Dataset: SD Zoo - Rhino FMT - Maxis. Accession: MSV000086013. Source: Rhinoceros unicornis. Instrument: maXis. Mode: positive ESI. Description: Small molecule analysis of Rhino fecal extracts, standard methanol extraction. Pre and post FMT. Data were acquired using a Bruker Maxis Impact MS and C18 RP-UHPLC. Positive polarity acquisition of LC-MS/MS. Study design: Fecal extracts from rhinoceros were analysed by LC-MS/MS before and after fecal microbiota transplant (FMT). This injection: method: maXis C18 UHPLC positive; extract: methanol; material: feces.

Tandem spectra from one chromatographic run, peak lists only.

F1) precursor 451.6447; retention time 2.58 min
# | m/z | intensidad
---: | ---: | ---:
1 | 97.030 | 176
2 | 98.032 | 21
3 | 115.042 | 20
4 | 130.051 | 41
5 | 134.072 | 19
6 | 150.056 | 20
7 | 159.062 | 23
8 | 161.081 | 36
9 | 162.069 | 17
10 | 168.070 | 27
11 | 177.079 | 41
12 | 178.050 | 16
13 | 187.061 | 33
14 | 196.059 | 33
15 | 204.088 | 999
16 | 205.088 | 145
17 | 206.093 | 27
18 | 210.016 | 25
19 | 214.071 | 18
20 | 242.066 | 50
21 | 250.103 | 17
22 | 331.033 | 16

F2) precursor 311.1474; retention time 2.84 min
# | m/z | intensidad
---: | ---: | ---:
1 | 147.044 | 138
2 | 157.064 | 248
3 | 178.077 | 200
4 | 179.084 | 171
5 | 182.073 | 142
6 | 183.078 | 152
7 | 193.100 | 135
8 | 194.071 | 173
9 | 203.085 | 392
10 | 207.080 | 999
11 | 208.086 | 282
12 | 209.095 | 229
13 | 215.084 | 152
14 | 221.097 | 726
15 | 225.091 | 182
16 | 231.080 | 249
17 | 235.077 | 310
18 | 239.106 | 184
19 | 249.091 | 375
20 | 253.085 | 169
21 | 267.102 | 253
22 | 295.097 | 138

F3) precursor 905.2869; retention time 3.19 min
# | m/z | intensidad
---: | ---: | ---:
1 | 283.116 | 51
2 | 285.130 | 22
3 | 403.087 | 24
4 | 670.190 | 22
5 | 905.288 | 999

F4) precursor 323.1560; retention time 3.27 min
# | m/z | intensidad
---: | ---: | ---:
1 | 107.083 | 48
2 | 120.084 | 46
3 | 121.068 | 35
4 | 124.074 | 99
5 | 126.091 | 38
6 | 136.076 | 401
7 | 137.078 | 35
8 | 148.051 | 34
9 | 164.072 | 999
10 | 165.075 | 48
11 | 182.078 | 49
12 | 193.019 | 44
13 | 204.139 | 64
14 | 222.151 | 49
15 | 229.042 | 41
16 | 262.105 | 36
17 | 265.104 | 79
18 | 267.094 | 44
19 | 267.122 | 38
20 | 308.220 | 36
21 | 315.109 | 46
22 | 323.152 | 46

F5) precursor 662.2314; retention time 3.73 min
# | m/z | intensidad
---: | ---: | ---:
1 | 225.092 | 16
2 | 249.091 | 60
3 | 250.095 | 10
4 | 253.086 | 21
5 | 267.102 | 221
6 | 268.106 | 37
7 | 277.086 | 21
8 | 285.113 | 27
9 | 295.097 | 999
10 | 296.100 | 198
11 | 297.104 | 24
12 | 313.108 | 112
13 | 314.111 | 21

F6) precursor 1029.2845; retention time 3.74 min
# | m/z | intensidad
---: | ---: | ---:
1 | 325.074 | 16
2 | 343.086 | 23
3 | 369.066 | 369
4 | 370.069 | 67
5 | 371.068 | 11
6 | 375.082 | 14
7 | 387.076 | 984
8 | 388.081 | 193
9 | 389.080 | 33
10 | 391.070 | 15
11 | 405.086 | 12
12 | 655.187 | 13
13 | 685.181 | 13
14 | 699.175 | 999
15 | 700.178 | 418
16 | 701.180 | 97
17 | 702.183 | 19
18 | 703.174 | 15

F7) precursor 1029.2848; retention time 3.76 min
# | m/z | intensidad
---: | ---: | ---:
1 | 343.088 | 23
2 | 353.101 | 52
3 | 369.065 | 241
4 | 370.061 | 44
5 | 375.080 | 37
6 | 387.076 | 999
7 | 388.081 | 201
8 | 389.092 | 23
9 | 685.190 | 25
10 | 699.177 | 828
11 | 700.180 | 326
12 | 701.181 | 66
13 | 702.178 | 22
14 | 721.148 | 26

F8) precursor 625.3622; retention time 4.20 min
# | m/z | intensidad
---: | ---: | ---:
1 | 287.949 | 11
2 | 289.944 | 13
3 | 331.954 | 16
4 | 351.962 | 17
5 | 393.972 | 28
6 | 413.977 | 22
7 | 415.973 | 19
8 | 455.988 | 23
9 | 475.997 | 28
10 | 477.988 | 48
11 | 540.007 | 112
12 | 541.010 | 26
13 | 558.018 | 49
14 | 622.029 | 999
15 | 623.032 | 253

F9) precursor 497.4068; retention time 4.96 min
# | m/z | intensidad
---: | ---: | ---:
1 | 121.100 | 43
2 | 123.042 | 84
3 | 139.005 | 43
4 | 143.122 | 70
5 | 237.107 | 68
6 | 250.179 | 126
7 | 251.121 | 76
8 | 267.119 | 50
9 | 279.125 | 48
10 | 293.253 | 59
11 | 309.169 | 61
12 | 364.321 | 104
13 | 369.190 | 41
14 | 391.337 | 45
15 | 406.348 | 76
16 | 408.291 | 44
17 | 410.330 | 165
18 | 411.328 | 121
19 | 427.348 | 64
20 | 495.229 | 58
21 | 495.289 | 45
22 | 497.404 | 999

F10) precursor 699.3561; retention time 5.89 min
# | m/z | intensidad
---: | ---: | ---:
1 | 121.102 | 32
2 | 123.043 | 36
3 | 123.081 | 57
4 | 137.057 | 70
5 | 179.069 | 49
6 | 191.069 | 32
7 | 193.079 | 50
8 | 257.072 | 32
9 | 283.122 | 34
10 | 341.156 | 61
11 | 347.190 | 36
12 | 358.156 | 32
13 | 358.668 | 37
14 | 381.184 | 36
15 | 437.192 | 63
16 | 447.249 | 32
17 | 537.301 | 98
18 | 697.365 | 38
19 | 699.355 | 999

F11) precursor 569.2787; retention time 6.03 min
# | m/z | intensidad
---: | ---: | ---:
1 | 95.048 | 45
2 | 95.084 | 49
3 | 123.041 | 113
4 | 137.057 | 52
5 | 139.118 | 49
6 | 176.096 | 48
7 | 179.068 | 67
8 | 181.084 | 67
9 | 193.085 | 45
10 | 195.102 | 49
11 | 197.080 | 80
12 | 209.081 | 66
13 | 221.122 | 54
14 | 237.110 | 82
15 | 243.052 | 54
16 | 251.136 | 60
17 | 295.150 | 61
18 | 299.254 | 52
19 | 481.261 | 53
20 | 541.276 | 81
21 | 567.266 | 204
22 | 569.279 | 999

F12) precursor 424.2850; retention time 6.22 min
# | m/z | intensidad
---: | ---: | ---:
1 | 122.071 | 41
2 | 123.042 | 43
3 | 151.074 | 44
4 | 155.009 | 68
5 | 175.026 | 42
6 | 181.082 | 47
7 | 195.100 | 68
8 | 209.082 | 54
9 | 223.092 | 76
10 | 237.109 | 112
11 | 252.268 | 999
12 | 253.104 | 44
13 | 253.270 | 136
14 | 270.281 | 255
15 | 272.279 | 42
16 | 319.149 | 44
17 | 350.253 | 41
18 | 406.272 | 78
19 | 424.281 | 132

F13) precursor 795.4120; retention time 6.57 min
# | m/z | intensidad
---: | ---: | ---:
1 | 123.046 | 15
2 | 133.085 | 37
3 | 137.057 | 32
4 | 177.117 | 14
5 | 194.119 | 14
6 | 239.095 | 19
7 | 319.150 | 14
8 | 449.253 | 17
9 | 547.329 | 24
10 | 675.481 | 16
11 | 694.483 | 21
12 | 695.486 | 37
13 | 793.511 | 17
14 | 795.416 | 999

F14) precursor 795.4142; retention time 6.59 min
# | m/z | intensidad
---: | ---: | ---:
1 | 89.061 | 31
2 | 123.041 | 16
3 | 133.088 | 27
4 | 177.111 | 20
5 | 181.083 | 21
6 | 206.128 | 14
7 | 209.079 | 14
8 | 237.111 | 19
9 | 327.139 | 13
10 | 427.200 | 14
11 | 547.337 | 24
12 | 693.471 | 13
13 | 695.478 | 29
14 | 696.494 | 13
15 | 795.414 | 999

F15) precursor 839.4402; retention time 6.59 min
# | m/z | intensidad
---: | ---: | ---:
1 | 89.058 | 14
2 | 123.041 | 15
3 | 133.086 | 29
4 | 177.115 | 26
5 | 181.047 | 11
6 | 285.130 | 15
7 | 295.111 | 12
8 | 591.360 | 23
9 | 737.502 | 11
10 | 738.508 | 34
11 | 739.511 | 30
12 | 837.423 | 13
13 | 837.471 | 12
14 | 839.438 | 999

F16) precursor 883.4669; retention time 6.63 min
# | m/z | intensidad
---: | ---: | ---:
1 | 133.086 | 59
2 | 221.135 | 20
3 | 265.159 | 12
4 | 397.176 | 12
5 | 636.392 | 18
6 | 763.512 | 18
7 | 781.527 | 13
8 | 782.539 | 31
9 | 783.537 | 36
10 | 883.467 | 999

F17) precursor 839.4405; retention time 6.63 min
# | m/z | intensidad
---: | ---: | ---:
1 | 123.041 | 45
2 | 123.081 | 30
3 | 133.084 | 31
4 | 177.115 | 71
5 | 181.085 | 37
6 | 213.111 | 32
7 | 253.107 | 36
8 | 738.501 | 52
9 | 739.508 | 73
10 | 839.440 | 999

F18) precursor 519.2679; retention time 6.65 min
# | m/z | intensidad
---: | ---: | ---:
1 | 123.082 | 48
2 | 137.056 | 62
3 | 161.133 | 103
4 | 175.032 | 60
5 | 181.085 | 96
6 | 293.133 | 56
7 | 295.151 | 48
8 | 468.299 | 606
9 | 468.800 | 423
10 | 469.303 | 161
11 | 476.284 | 48
12 | 477.284 | 53
13 | 516.256 | 76
14 | 516.369 | 53
15 | 516.764 | 82
16 | 517.286 | 49
17 | 517.341 | 50
18 | 519.268 | 999

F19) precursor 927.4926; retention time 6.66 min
# | m/z | intensidad
---: | ---: | ---:
1 | 133.086 | 68
2 | 177.110 | 34
3 | 197.080 | 35
4 | 421.240 | 34
5 | 679.403 | 42
6 | 826.566 | 109
7 | 827.562 | 31
8 | 927.493 | 999

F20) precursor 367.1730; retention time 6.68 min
# | m/z | intensidad
---: | ---: | ---:
1 | 91.056 | 43
2 | 123.043 | 97
3 | 123.083 | 63
4 | 124.080 | 44
5 | 135.118 | 71
6 | 137.132 | 59
7 | 151.080 | 55
8 | 165.091 | 75
9 | 179.071 | 155
10 | 181.083 | 61
11 | 208.150 | 58
12 | 235.096 | 43
13 | 247.139 | 43
14 | 287.239 | 47
15 | 307.181 | 57
16 | 309.168 | 88
17 | 347.261 | 380
18 | 348.264 | 97
19 | 349.263 | 52
20 | 351.181 | 60
21 | 365.145 | 99
22 | 365.269 | 999

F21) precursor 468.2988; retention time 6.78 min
# | m/z | intensidad
---: | ---: | ---:
1 | 95.085 | 45
2 | 98.985 | 45
3 | 105.069 | 56
4 | 109.102 | 70
5 | 121.063 | 62
6 | 123.041 | 46
7 | 133.089 | 42
8 | 157.022 | 44
9 | 167.067 | 44
10 | 173.019 | 56
11 | 181.085 | 42
12 | 193.082 | 57
13 | 195.103 | 78
14 | 196.103 | 43
15 | 237.112 | 64
16 | 251.086 | 60
17 | 271.093 | 63
18 | 313.272 | 50
19 | 365.149 | 49
20 | 465.298 | 66
21 | 465.787 | 113
22 | 468.297 | 999

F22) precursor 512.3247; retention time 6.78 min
# | m/z | intensidad
---: | ---: | ---:
1 | 89.061 | 41
2 | 123.043 | 78
3 | 133.085 | 34
4 | 136.085 | 30
5 | 159.118 | 27
6 | 165.053 | 41
7 | 197.077 | 41
8 | 207.138 | 27
9 | 209.077 | 28
10 | 237.111 | 58
11 | 253.104 | 34
12 | 277.098 | 26
13 | 293.141 | 27
14 | 301.139 | 31
15 | 307.119 | 29
16 | 309.171 | 33
17 | 323.150 | 52
18 | 339.293 | 37
19 | 509.322 | 50
20 | 509.826 | 34
21 | 510.339 | 37
22 | 512.326 | 999

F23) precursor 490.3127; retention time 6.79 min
# | m/z | intensidad
---: | ---: | ---:
1 | 121.062 | 32
2 | 123.041 | 36
3 | 147.082 | 27
4 | 159.032 | 37
5 | 175.033 | 27
6 | 193.089 | 37
7 | 197.075 | 29
8 | 207.049 | 30
9 | 209.080 | 34
10 | 216.115 | 26
11 | 341.240 | 27
12 | 375.203 | 28
13 | 401.163 | 30
14 | 419.182 | 84
15 | 423.205 | 31
16 | 437.190 | 33
17 | 487.318 | 52
18 | 490.310 | 999

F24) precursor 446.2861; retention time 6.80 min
# | m/z | intensidad
---: | ---: | ---:
1 | 89.059 | 89
2 | 107.084 | 71
3 | 123.037 | 69
4 | 157.017 | 67
5 | 295.153 | 60
6 | 388.244 | 53
7 | 401.169 | 65
8 | 419.171 | 108
9 | 437.195 | 65
10 | 446.287 | 999

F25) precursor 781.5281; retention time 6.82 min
# | m/z | intensidad
---: | ---: | ---:
1 | 179.072 | 9
2 | 193.087 | 10
3 | 208.106 | 12
4 | 237.107 | 13
5 | 295.151 | 11
6 | 307.149 | 9
7 | 311.168 | 11
8 | 421.227 | 15
9 | 779.509 | 10
10 | 781.529 | 999

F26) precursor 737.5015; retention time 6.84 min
# | m/z | intensidad
---: | ---: | ---:
1 | 177.090 | 14
2 | 209.126 | 17
3 | 253.101 | 21
4 | 295.151 | 18
5 | 323.104 | 13
6 | 379.172 | 13
7 | 411.211 | 21
8 | 421.239 | 18
9 | 453.210 | 13
10 | 735.378 | 22
11 | 737.502 | 999

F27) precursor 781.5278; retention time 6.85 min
# | m/z | intensidad
---: | ---: | ---:
1 | 123.042 | 46
2 | 181.084 | 19
3 | 187.028 | 17
4 | 209.080 | 21
5 | 249.112 | 18
6 | 335.158 | 18
7 | 369.182 | 22
8 | 411.218 | 17
9 | 779.393 | 25
10 | 779.498 | 22
11 | 781.529 | 999

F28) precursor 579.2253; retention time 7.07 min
# | m/z | intensidad
---: | ---: | ---:
1 | 123.040 | 59
2 | 193.120 | 55
3 | 201.166 | 36
4 | 207.119 | 37
5 | 209.084 | 65
6 | 235.094 | 39
7 | 237.105 | 53
8 | 261.071 | 39
9 | 281.139 | 44
10 | 295.142 | 36
11 | 345.234 | 58
12 | 373.179 | 37
13 | 519.209 | 82
14 | 533.216 | 153
15 | 541.347 | 36
16 | 548.285 | 51
17 | 576.403 | 38
18 | 576.496 | 34
19 | 577.342 | 37
20 | 579.224 | 999

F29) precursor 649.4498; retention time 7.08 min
# | m/z | intensidad
---: | ---: | ---:
1 | 123.043 | 36
2 | 137.062 | 27
3 | 165.127 | 18
4 | 183.060 | 18
5 | 195.101 | 19
6 | 197.078 | 34
7 | 211.133 | 18
8 | 223.093 | 22
9 | 237.106 | 18
10 | 309.169 | 21
11 | 317.205 | 20
12 | 349.157 | 21
13 | 350.175 | 19
14 | 646.440 | 19
15 | 647.403 | 25
16 | 647.450 | 40
17 | 649.452 | 999

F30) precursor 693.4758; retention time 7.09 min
# | m/z | intensidad
---: | ---: | ---:
1 | 123.080 | 40
2 | 137.058 | 50
3 | 197.084 | 55
4 | 237.108 | 75
5 | 393.193 | 42
6 | 481.326 | 37
7 | 693.477 | 999

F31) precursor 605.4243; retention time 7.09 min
# | m/z | intensidad
---: | ---: | ---:
1 | 123.044 | 33
2 | 133.086 | 18
3 | 137.056 | 30
4 | 165.086 | 24
5 | 181.082 | 24
6 | 309.133 | 19
7 | 563.366 | 29
8 | 563.859 | 25
9 | 603.293 | 17
10 | 603.351 | 31
11 | 605.424 | 999

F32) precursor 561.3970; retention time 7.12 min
# | m/z | intensidad
---: | ---: | ---:
1 | 123.043 | 24
2 | 123.081 | 19
3 | 195.102 | 19
4 | 209.081 | 49
5 | 237.108 | 25
6 | 265.105 | 20
7 | 265.144 | 17
8 | 293.174 | 18
9 | 311.140 | 22
10 | 519.333 | 33
11 | 537.212 | 16
12 | 559.322 | 25
13 | 561.397 | 999

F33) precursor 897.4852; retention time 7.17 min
# | m/z | intensidad
---: | ---: | ---:
1 | 179.067 | 48
2 | 237.110 | 60
3 | 343.219 | 53
4 | 385.162 | 39
5 | 421.155 | 45
6 | 423.236 | 48
7 | 796.546 | 44
8 | 895.490 | 56
9 | 897.481 | 999

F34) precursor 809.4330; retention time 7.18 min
# | m/z | intensidad
---: | ---: | ---:
1 | 205.088 | 46
2 | 237.146 | 37
3 | 327.145 | 35
4 | 343.222 | 41
5 | 347.153 | 35
6 | 761.478 | 56
7 | 806.006 | 73
8 | 807.498 | 43
9 | 809.434 | 999

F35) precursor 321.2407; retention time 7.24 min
# | m/z | intensidad
---: | ---: | ---:
1 | 93.072 | 55
2 | 179.116 | 48
3 | 235.133 | 95
4 | 321.238 | 999

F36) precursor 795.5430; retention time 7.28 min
# | m/z | intensidad
---: | ---: | ---:
1 | 177.092 | 30
2 | 197.077 | 21
3 | 209.076 | 23
4 | 235.090 | 20
5 | 343.221 | 61
6 | 501.369 | 29
7 | 795.548 | 999

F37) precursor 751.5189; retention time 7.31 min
# | m/z | intensidad
---: | ---: | ---:
1 | 123.041 | 43
2 | 137.060 | 34
3 | 195.098 | 27
4 | 207.102 | 27
5 | 237.108 | 30
6 | 311.152 | 36
7 | 313.160 | 27
8 | 343.222 | 28
9 | 397.186 | 29
10 | 422.224 | 30
11 | 749.383 | 30
12 | 751.518 | 999

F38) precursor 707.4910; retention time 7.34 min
# | m/z | intensidad
---: | ---: | ---:
1 | 137.055 | 68
2 | 195.099 | 50
3 | 235.132 | 66
4 | 253.141 | 50
5 | 269.132 | 51
6 | 295.153 | 54
7 | 307.155 | 47
8 | 307.219 | 54
9 | 329.156 | 64
10 | 339.189 | 49
11 | 343.225 | 61
12 | 349.166 | 68
13 | 381.183 | 49
14 | 519.316 | 48
15 | 705.365 | 68
16 | 707.491 | 999

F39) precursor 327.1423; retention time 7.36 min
# | m/z | intensidad
---: | ---: | ---:
1 | 97.067 | 142
2 | 114.919 | 136
3 | 123.043 | 153
4 | 171.079 | 129
5 | 179.067 | 168
6 | 184.207 | 163
7 | 186.221 | 999
8 | 187.227 | 134
9 | 197.081 | 298
10 | 237.106 | 257

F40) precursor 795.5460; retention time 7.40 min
# | m/z | intensidad
---: | ---: | ---:
1 | 123.042 | 30
2 | 221.122 | 22
3 | 237.113 | 35
4 | 267.119 | 24
5 | 279.155 | 28
6 | 291.123 | 35
7 | 295.154 | 24
8 | 793.436 | 22
9 | 795.545 | 999

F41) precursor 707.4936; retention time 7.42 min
# | m/z | intensidad
---: | ---: | ---:
1 | 123.042 | 12
2 | 123.079 | 11
3 | 137.056 | 12
4 | 163.111 | 13
5 | 401.214 | 11
6 | 425.212 | 11
7 | 705.382 | 15
8 | 705.436 | 13
9 | 707.494 | 999

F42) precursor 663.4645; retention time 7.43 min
# | m/z | intensidad
---: | ---: | ---:
1 | 95.084 | 9
2 | 123.043 | 13
3 | 193.082 | 12
4 | 200.947 | 12
5 | 209.079 | 11
6 | 293.126 | 9
7 | 353.161 | 9
8 | 376.318 | 10
9 | 661.432 | 15
10 | 663.466 | 999

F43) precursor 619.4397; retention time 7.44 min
# | m/z | intensidad
---: | ---: | ---:
1 | 123.042 | 22
2 | 289.946 | 30
3 | 291.941 | 27
4 | 331.956 | 52
5 | 333.953 | 24
6 | 351.961 | 30
7 | 352.937 | 23
8 | 353.959 | 23
9 | 373.969 | 26
10 | 393.973 | 110
11 | 395.974 | 21
12 | 413.977 | 72
13 | 415.972 | 59
14 | 455.989 | 109
15 | 457.984 | 51
16 | 475.993 | 108
17 | 477.990 | 177
18 | 478.984 | 28
19 | 540.006 | 521
20 | 541.004 | 40
21 | 558.019 | 190
22 | 619.440 | 999

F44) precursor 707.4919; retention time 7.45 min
# | m/z | intensidad
---: | ---: | ---:
1 | 195.101 | 28
2 | 197.078 | 29
3 | 237.115 | 24
4 | 251.092 | 24
5 | 295.147 | 29
6 | 311.147 | 28
7 | 329.161 | 47
8 | 351.186 | 23
9 | 705.377 | 35
10 | 707.492 | 999

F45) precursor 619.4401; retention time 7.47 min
# | m/z | intensidad
---: | ---: | ---:
1 | 125.993 | 44
2 | 204.974 | 28
3 | 269.936 | 28
4 | 289.946 | 29
5 | 291.936 | 46
6 | 329.962 | 43
7 | 331.955 | 117
8 | 351.959 | 58
9 | 352.944 | 32
10 | 373.969 | 52
11 | 393.973 | 160
12 | 395.965 | 39
13 | 413.978 | 94
14 | 415.972 | 130
15 | 455.989 | 132
16 | 475.998 | 152
17 | 477.993 | 270
18 | 540.005 | 833
19 | 541.011 | 95
20 | 558.018 | 317
21 | 559.016 | 36
22 | 619.440 | 999

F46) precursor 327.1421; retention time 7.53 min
# | m/z | intensidad
---: | ---: | ---:
1 | 95.050 | 159
2 | 121.063 | 208
3 | 179.067 | 178
4 | 184.204 | 161
5 | 186.224 | 999
6 | 237.110 | 175
7 | 325.162 | 355

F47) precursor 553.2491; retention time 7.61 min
# | m/z | intensidad
---: | ---: | ---:
1 | 109.101 | 18
2 | 179.071 | 23
3 | 181.084 | 31
4 | 421.231 | 18
5 | 422.238 | 18
6 | 454.241 | 30
7 | 463.229 | 18
8 | 478.238 | 119
9 | 479.244 | 55
10 | 481.259 | 64
11 | 509.261 | 37
12 | 510.268 | 20
13 | 523.272 | 39
14 | 524.237 | 29
15 | 524.276 | 22
16 | 525.255 | 72
17 | 526.251 | 35
18 | 533.253 | 35
19 | 536.250 | 28
20 | 551.190 | 27
21 | 551.267 | 999
22 | 553.252 | 189

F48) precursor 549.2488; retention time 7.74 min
# | m/z | intensidad
---: | ---: | ---:
1 | 421.238 | 53
2 | 422.246 | 23
3 | 423.253 | 23
4 | 433.200 | 36
5 | 435.208 | 37
6 | 449.233 | 37
7 | 461.203 | 30
8 | 463.208 | 25
9 | 478.241 | 55
10 | 479.247 | 24
11 | 493.257 | 80
12 | 494.254 | 40
13 | 495.276 | 81
14 | 496.282 | 31
15 | 503.249 | 31
16 | 521.255 | 333
17 | 522.255 | 98
18 | 523.272 | 323
19 | 524.275 | 149
20 | 533.251 | 24
21 | 535.272 | 24
22 | 549.249 | 999

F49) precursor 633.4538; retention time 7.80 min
# | m/z | intensidad
---: | ---: | ---:
1 | 123.043 | 52
2 | 137.134 | 24
3 | 139.072 | 24
4 | 179.067 | 32
5 | 181.093 | 41
6 | 193.084 | 30
7 | 197.078 | 36
8 | 237.112 | 101
9 | 251.129 | 31
10 | 283.157 | 38
11 | 295.147 | 33
12 | 353.224 | 39
13 | 383.206 | 25
14 | 631.402 | 32
15 | 631.459 | 63
16 | 633.457 | 999

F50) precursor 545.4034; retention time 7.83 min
# | m/z | intensidad
---: | ---: | ---:
1 | 97.067 | 17
2 | 120.086 | 13
3 | 121.062 | 18
4 | 123.044 | 22
5 | 137.055 | 14
6 | 139.076 | 19
7 | 147.116 | 14
8 | 181.084 | 15
9 | 197.083 | 22
10 | 237.109 | 15
11 | 253.111 | 16
12 | 255.121 | 21
13 | 265.108 | 18
14 | 325.168 | 16
15 | 331.228 | 13
16 | 415.197 | 18
17 | 442.331 | 15
18 | 521.260 | 36
19 | 542.294 | 28
20 | 543.285 | 25
21 | 543.394 | 15
22 | 545.403 | 999

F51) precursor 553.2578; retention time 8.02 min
# | m/z | intensidad
---: | ---: | ---:
1 | 121.063 | 29
2 | 123.041 | 73
3 | 177.089 | 38
4 | 181.086 | 75
5 | 193.084 | 32
6 | 194.091 | 30
7 | 195.096 | 61
8 | 207.104 | 33
9 | 237.112 | 58
10 | 251.123 | 50
11 | 253.102 | 41
12 | 265.109 | 33
13 | 267.124 | 41
14 | 293.172 | 27
15 | 295.156 | 71
16 | 309.166 | 38
17 | 351.177 | 30
18 | 419.176 | 85
19 | 420.187 | 45
20 | 551.267 | 166
21 | 551.361 | 52
22 | 553.258 | 999

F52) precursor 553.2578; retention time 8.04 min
# | m/z | intensidad
---: | ---: | ---:
1 | 123.043 | 91
2 | 137.055 | 81
3 | 181.085 | 95
4 | 193.079 | 53
5 | 195.103 | 46
6 | 197.078 | 63
7 | 209.077 | 37
8 | 237.109 | 81
9 | 251.127 | 37
10 | 281.138 | 44
11 | 293.140 | 43
12 | 295.116 | 36
13 | 295.151 | 58
14 | 297.130 | 41
15 | 311.144 | 46
16 | 365.189 | 35
17 | 419.183 | 104
18 | 425.221 | 34
19 | 535.265 | 35
20 | 551.262 | 255
21 | 551.349 | 41
22 | 553.257 | 999

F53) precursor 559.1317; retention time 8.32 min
# | m/z | intensidad
---: | ---: | ---:
1 | 123.041 | 333
2 | 137.057 | 108
3 | 181.083 | 163
4 | 193.085 | 140
5 | 195.095 | 101
6 | 197.084 | 94
7 | 209.079 | 85
8 | 211.094 | 102
9 | 223.096 | 202
10 | 236.138 | 72
11 | 237.109 | 175
12 | 255.121 | 76
13 | 267.128 | 76
14 | 283.117 | 101
15 | 295.153 | 214
16 | 302.216 | 72
17 | 311.147 | 105
18 | 367.212 | 77
19 | 369.185 | 106
20 | 427.229 | 82
21 | 557.254 | 329
22 | 559.129 | 999

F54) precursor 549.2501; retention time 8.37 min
# | m/z | intensidad
---: | ---: | ---:
1 | 123.043 | 98
2 | 197.078 | 49
3 | 209.080 | 36
4 | 211.094 | 57
5 | 212.101 | 30
6 | 237.110 | 34
7 | 251.091 | 47
8 | 267.121 | 30
9 | 271.121 | 45
10 | 277.151 | 33
11 | 309.166 | 35
12 | 477.252 | 37
13 | 478.239 | 42
14 | 490.230 | 33
15 | 491.231 | 31
16 | 493.263 | 34
17 | 503.239 | 82
18 | 504.254 | 52
19 | 505.263 | 55
20 | 521.250 | 61
21 | 547.215 | 46
22 | 549.251 | 999

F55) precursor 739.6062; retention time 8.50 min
# | m/z | intensidad
---: | ---: | ---:
1 | 123.042 | 104
2 | 137.059 | 37
3 | 177.093 | 31
4 | 181.082 | 27
5 | 195.100 | 28
6 | 197.077 | 40
7 | 209.076 | 26
8 | 235.131 | 29
9 | 237.111 | 44
10 | 267.119 | 50
11 | 293.179 | 29
12 | 305.174 | 27
13 | 321.169 | 27
14 | 379.216 | 36
15 | 381.154 | 31
16 | 381.185 | 43
17 | 381.299 | 999
18 | 382.302 | 291
19 | 383.166 | 29
20 | 385.190 | 41
21 | 399.199 | 26
22 | 737.378 | 31

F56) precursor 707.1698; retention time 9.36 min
# | m/z | intensidad
---: | ---: | ---:
1 | 123.042 | 54
2 | 139.075 | 31
3 | 181.084 | 29
4 | 195.097 | 31
5 | 197.078 | 40
6 | 207.095 | 25
7 | 209.076 | 38
8 | 226.951 | 31
9 | 237.108 | 73
10 | 251.128 | 35
11 | 293.137 | 31
12 | 295.150 | 37
13 | 297.128 | 30
14 | 299.064 | 35
15 | 311.148 | 27
16 | 323.149 | 42
17 | 351.180 | 48
18 | 369.191 | 30
19 | 387.200 | 34
20 | 705.387 | 26
21 | 705.447 | 26
22 | 707.171 | 999

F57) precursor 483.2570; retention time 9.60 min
# | m/z | intensidad
---: | ---: | ---:
1 | 123.042 | 491
2 | 137.057 | 165
3 | 179.070 | 326
4 | 181.084 | 483
5 | 193.083 | 219
6 | 195.100 | 399
7 | 197.076 | 170
8 | 209.079 | 411
9 | 223.094 | 217
10 | 235.132 | 251
11 | 237.110 | 999
12 | 239.088 | 148
13 | 251.125 | 283
14 | 255.121 | 195
15 | 293.138 | 168
16 | 293.169 | 155
17 | 295.153 | 418
18 | 311.148 | 184
19 | 353.195 | 139
20 | 481.250 | 314
21 | 481.276 | 297
22 | 483.256 | 482

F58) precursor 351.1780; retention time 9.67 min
# | m/z | intensidad
---: | ---: | ---:
1 | 123.041 | 246
2 | 137.055 | 76
3 | 163.073 | 79
4 | 179.070 | 132
5 | 181.083 | 82
6 | 193.085 | 198
7 | 223.092 | 156
8 | 235.093 | 852
9 | 235.130 | 138
10 | 236.095 | 91
11 | 237.110 | 262
12 | 249.144 | 83
13 | 277.143 | 105
14 | 279.117 | 74
15 | 291.123 | 94
16 | 291.158 | 113
17 | 293.135 | 999
18 | 294.140 | 204
19 | 295.146 | 97
20 | 349.171 | 241
21 | 349.198 | 264
22 | 351.176 | 537

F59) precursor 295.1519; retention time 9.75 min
# | m/z | intensidad
---: | ---: | ---:
1 | 90.978 | 72
2 | 121.102 | 26
3 | 123.041 | 214
4 | 137.056 | 88
5 | 179.067 | 999
6 | 180.071 | 88
7 | 181.083 | 47
8 | 195.099 | 283
9 | 207.099 | 26
10 | 221.114 | 42
11 | 223.092 | 42
12 | 235.095 | 106
13 | 235.127 | 66
14 | 236.128 | 23
15 | 237.109 | 766
16 | 238.114 | 94
17 | 239.107 | 36
18 | 293.134 | 93
19 | 293.173 | 58
20 | 295.151 | 184

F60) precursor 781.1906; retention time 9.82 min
# | m/z | intensidad
---: | ---: | ---:
1 | 123.042 | 55
2 | 137.057 | 66
3 | 179.072 | 28
4 | 181.084 | 39
5 | 197.077 | 33
6 | 209.075 | 31
7 | 211.092 | 30
8 | 223.094 | 30
9 | 251.126 | 58
10 | 255.119 | 33
11 | 311.146 | 39
12 | 323.147 | 32
13 | 329.154 | 28
14 | 337.165 | 27
15 | 357.072 | 27
16 | 369.185 | 33
17 | 379.178 | 42
18 | 381.191 | 34
19 | 385.180 | 59
20 | 426.223 | 30
21 | 779.405 | 29
22 | 781.187 | 999
